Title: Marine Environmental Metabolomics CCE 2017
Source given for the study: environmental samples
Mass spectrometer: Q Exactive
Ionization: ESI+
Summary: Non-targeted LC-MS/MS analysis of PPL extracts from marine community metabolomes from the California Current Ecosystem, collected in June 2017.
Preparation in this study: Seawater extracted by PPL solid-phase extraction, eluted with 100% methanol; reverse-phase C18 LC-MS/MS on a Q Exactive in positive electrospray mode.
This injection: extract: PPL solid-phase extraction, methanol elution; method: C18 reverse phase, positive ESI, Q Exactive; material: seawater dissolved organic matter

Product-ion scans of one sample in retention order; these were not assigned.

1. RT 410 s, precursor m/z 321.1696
107.086/160;119.086/140;123.081/221;133.101/185;
145.102/131;157.102/154;159.117/203;161.096/168;
173.096/130;173.133/140;175.112/129;201.128/218;
215.144/225;229.159/150;239.144/128;243.138/208;
257.154/365;261.148/233;275.164/388;285.148/374;
303.159/669;321.169/999

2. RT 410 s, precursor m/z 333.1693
107.086/152;119.086/131;121.101/127;133.102/141;
135.080/129;145.101/134;157.101/246;159.117/170;
171.117/194;185.133/135;203.107/141;227.143/166;
241.160/186;249.135/182;255.138/134;269.153/345;
273.148/139;287.164/355;297.148/162;315.159/527;
315.196/190;333.169/999

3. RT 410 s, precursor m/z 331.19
95.049/168;107.086/211;119.086/161;143.085/196;
147.081/179;157.102/177;159.117/175;161.096/180;
171.117/197;183.117/190;197.133/167;211.112/163;
225.127/228;257.154/165;267.138/207;267.175/151;
285.153/301;285.185/283;295.169/236;313.143/348;
313.180/418;331.189/999

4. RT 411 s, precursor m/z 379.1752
107.086/166;119.086/140;159.117/142;161.096/153;
173.096/151;227.143/146;241.158/141;255.139/154;
269.154/240;273.148/178;287.164/154;297.148/222;
301.143/148;315.159/405;315.196/175;319.155/137;
325.143/152;333.169/278;343.154/342;361.164/515;
361.203/167;379.174/999

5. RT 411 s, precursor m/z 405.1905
81.070/85;95.049/84;109.065/89;119.086/112;
131.085/87;135.081/88;145.102/98;157.101/81;
229.123/90;281.155/79;295.169/148;299.164/84;
313.180/88;323.164/138;323.201/87;341.176/219;
343.191/87;345.171/100;359.186/148;369.170/165;
387.181/301;405.189/999

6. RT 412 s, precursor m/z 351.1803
95.049/340;107.086/271;119.086/421;121.101/323;
145.102/280;147.081/249;159.117/314;165.092/453;
171.117/287;189.128/255;227.144/320;241.159/266;
245.153/315;259.169/403;269.153/274;287.164/628;
305.139/259;305.175/451;315.159/506;333.133/246;
333.170/824;351.180/999

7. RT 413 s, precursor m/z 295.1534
97.029/245;107.086/205;111.044/323;119.086/244;
121.101/865;129.055/212;139.039/197;161.133/334;
173.097/293;175.112/250;185.133/212;189.128/412;
191.107/427;203.143/189;207.138/337;213.128/323;
217.122/215;231.138/999;249.148/390;259.133/690;
277.144/824;295.153/564

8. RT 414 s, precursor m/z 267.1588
81.070/109;95.086/196;109.065/122;119.086/200;
121.101/138;123.080/164;133.101/131;145.102/122;
147.117/111;149.096/117;151.076/999;161.096/134;
161.132/141;165.091/127;189.127/360;193.086/538;
203.143/165;211.096/326;221.154/131;231.138/219;
249.149/698;267.159/958

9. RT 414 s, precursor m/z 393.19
81.070/176;93.070/154;109.065/163;119.085/210;
121.101/141;145.101/155;157.101/201;159.117/148;
161.096/145;185.097/144;213.128/145;227.144/140;
269.154/172;283.169/241;311.164/285;315.157/186;
329.174/337;347.186/323;357.170/315;361.164/163;
375.180/522;393.191/999

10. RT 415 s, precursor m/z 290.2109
81.070/182;91.054/999;95.086/178;105.070/226;
107.086/80;109.101/190;117.070/945;123.117/136;
129.070/238;131.086/955;141.070/128;143.086/261;
145.101/154;147.081/95;157.101/116;171.117/73;
181.101/221;237.164/377;255.174/208;272.201/331;
273.185/70;290.211/997

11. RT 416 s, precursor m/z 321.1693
93.070/330;95.049/200;95.086/179;97.065/221;
109.065/186;111.081/409;119.086/164;139.076/888;
145.101/226;157.086/807;159.117/166;165.091/215;
173.096/155;175.112/168;229.159/190;243.138/204;
257.154/394;261.149/219;275.164/332;285.149/280;
303.159/599;321.169/999

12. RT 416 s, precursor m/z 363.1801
107.086/109;119.086/112;121.101/103;145.102/119;
157.101/99;159.117/103;161.096/107;171.117/129;
211.148/116;239.143/104;243.137/100;253.159/127;
257.155/158;271.169/210;281.154/165;285.148/150;
299.164/334;303.159/128;317.175/275;327.159/242;
345.170/510;363.179/999

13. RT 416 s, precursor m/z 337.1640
107.086/155;119.086/126;121.101/142;133.101/164;
135.081/124;145.102/125;161.096/124;171.117/128;
173.133/129;185.132/128;213.127/262;227.143/186;
231.138/232;245.155/205;255.139/169;259.133/999;
273.148/399;291.159/245;301.143/361;319.154/910;
319.190/180;337.163/594

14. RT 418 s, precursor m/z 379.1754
107.086/208;109.065/177;133.102/191;159.117/179;
187.112/176;227.144/172;255.138/202;269.153/313;
271.170/182;273.148/263;287.164/235;297.148/279;
301.143/192;315.159/469;315.195/220;319.155/186;
333.170/361;343.154/295;343.192/210;361.165/613;
361.202/247;379.173/999

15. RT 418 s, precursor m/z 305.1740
119.086/208;133.102/172;145.102/171;147.117/178;
157.102/203;159.117/242;161.096/148;171.117/242;
185.133/195;213.128/198;215.143/152;217.123/161;
227.143/178;231.138/191;241.123/184;241.159/259;
245.155/256;259.133/204;259.170/301;287.128/253;
287.164/554;305.174/999

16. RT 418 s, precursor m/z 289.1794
109.065/61;119.086/65;135.080/79;145.101/97;
147.080/60;159.116/67;163.112/57;171.117/79;
173.096/46;185.133/59;187.112/119;189.128/57;
205.123/999;219.138/81;229.158/87;231.138/65;
243.137/77;243.175/55;271.108/187;271.134/48;
271.169/127;289.180/302

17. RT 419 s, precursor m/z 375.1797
95.086/58;105.070/58;107.086/66;119.085/77;
145.101/58;159.117/58;171.117/63;183.117/63;
199.112/69;211.112/58;223.148/65;255.138/59;
283.169/92;297.147/73;311.163/166;311.201/74;
315.121/58;329.175/137;339.159/86;357.170/211;
357.207/78;375.179/999

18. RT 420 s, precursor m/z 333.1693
107.086/122;119.086/133;145.101/120;157.101/172;
159.117/147;169.101/116;171.117/263;187.111/144;
227.143/134;241.159/173;251.143/138;255.138/111;
259.170/121;269.154/359;287.164/460;297.148/255;
297.185/134;301.118/160;315.123/156;315.159/501;
315.196/175;333.169/999

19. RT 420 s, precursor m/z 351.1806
95.086/244;101.060/279;107.086/265;119.086/276;
133.102/281;135.081/247;157.102/261;159.117/280;
171.117/350;173.132/289;217.122/256;241.159/277;
245.153/366;259.168/367;269.153/404;273.149/336;
287.164/806;291.157/259;305.175/548;315.159/672;
333.170/999;351.180/728

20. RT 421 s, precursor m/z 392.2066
95.086/442;107.086/451;109.065/417;119.086/467;
123.080/458;145.101/455;157.101/397;159.117/449;
171.117/417;173.096/410;177.091/402;191.106/568;
269.154/405;283.169/484;287.164/486;301.179/486;
311.164/858;329.175/999;347.187/706;357.169/872;
375.142/421;375.180/914

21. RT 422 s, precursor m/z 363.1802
105.070/93;133.102/92;145.101/114;157.101/147;
171.117/125;173.096/105;211.149/100;215.106/93;
239.143/96;253.158/135;257.154/116;271.169/188;
281.153/175;285.148/102;299.128/103;299.164/351;
303.158/106;317.175/299;327.159/232;345.170/470;
345.207/99;363.179/999

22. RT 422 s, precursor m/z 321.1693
95.086/147;107.085/197;109.101/149;119.085/181;
145.101/199;157.101/153;159.117/155;171.117/176;
173.096/141;173.132/162;187.112/169;211.149/151;
215.108/156;215.143/210;229.159/159;243.138/241;
257.154/389;261.149/198;275.164/371;285.148/250;
303.159/678;321.169/999

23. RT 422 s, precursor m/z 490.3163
93.070/37;110.097/747;416.316/95;454.296/31;
462.321/24;472.306/376;490.317/999

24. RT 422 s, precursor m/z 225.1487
81.070/57;85.065/70;93.070/41;95.086/82;
99.044/65;107.086/122;109.101/999;113.060/64;
119.086/57;121.101/174;123.080/43;127.112/59;
131.086/70;147.117/189;149.096/273;161.133/64;
165.128/119;167.107/45;171.117/50;189.128/161;
207.138/189;225.149/352

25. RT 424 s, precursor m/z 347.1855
105.070/58;119.086/57;121.101/53;133.102/57;
145.101/61;157.101/69;159.117/72;171.117/56;
199.112/56;241.157/55;255.138/57;255.174/84;
269.154/78;283.133/66;283.169/160;287.164/77;
301.143/65;301.180/173;311.164/100;329.138/81;
329.175/260;347.184/999

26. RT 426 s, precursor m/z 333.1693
93.070/106;105.070/102;107.086/142;119.086/156;
121.101/104;145.101/149;157.102/167;159.117/147;
161.097/115;169.101/105;171.117/127;185.132/127;
217.086/198;227.143/115;241.158/130;269.154/295;
273.149/129;287.164/333;297.148/143;315.158/416;
315.195/155;333.168/999

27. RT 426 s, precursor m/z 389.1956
93.070/56;95.086/61;119.086/90;133.101/71;
149.096/56;185.133/54;199.112/70;223.149/63;
241.122/61;283.169/83;297.148/60;297.185/96;
307.170/70;311.163/68;325.179/166;327.194/101;
329.176/73;343.191/119;353.175/116;371.147/104;
371.186/232;389.195/999

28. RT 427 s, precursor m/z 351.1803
95.086/221;101.060/566;121.102/234;145.101/203;
157.101/197;159.117/217;161.096/198;171.117/204;
199.148/210;213.128/209;241.158/233;245.153/249;
259.170/274;269.153/275;273.149/227;287.164/594;
305.174/353;315.159/471;315.196/222;333.169/791;
333.206/209;351.179/999

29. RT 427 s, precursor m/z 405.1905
95.086/87;109.065/88;119.086/92;145.101/81;
147.117/100;159.117/96;169.101/98;183.117/90;
215.107/80;295.168/98;313.179/102;323.164/92;
323.200/88;341.175/216;341.213/118;343.190/80;
359.186/182;361.241/148;369.170/174;387.179/284;
387.219/84;405.189/999

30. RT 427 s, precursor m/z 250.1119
134.046/43;182.050/999;194.050/148;250.112/603
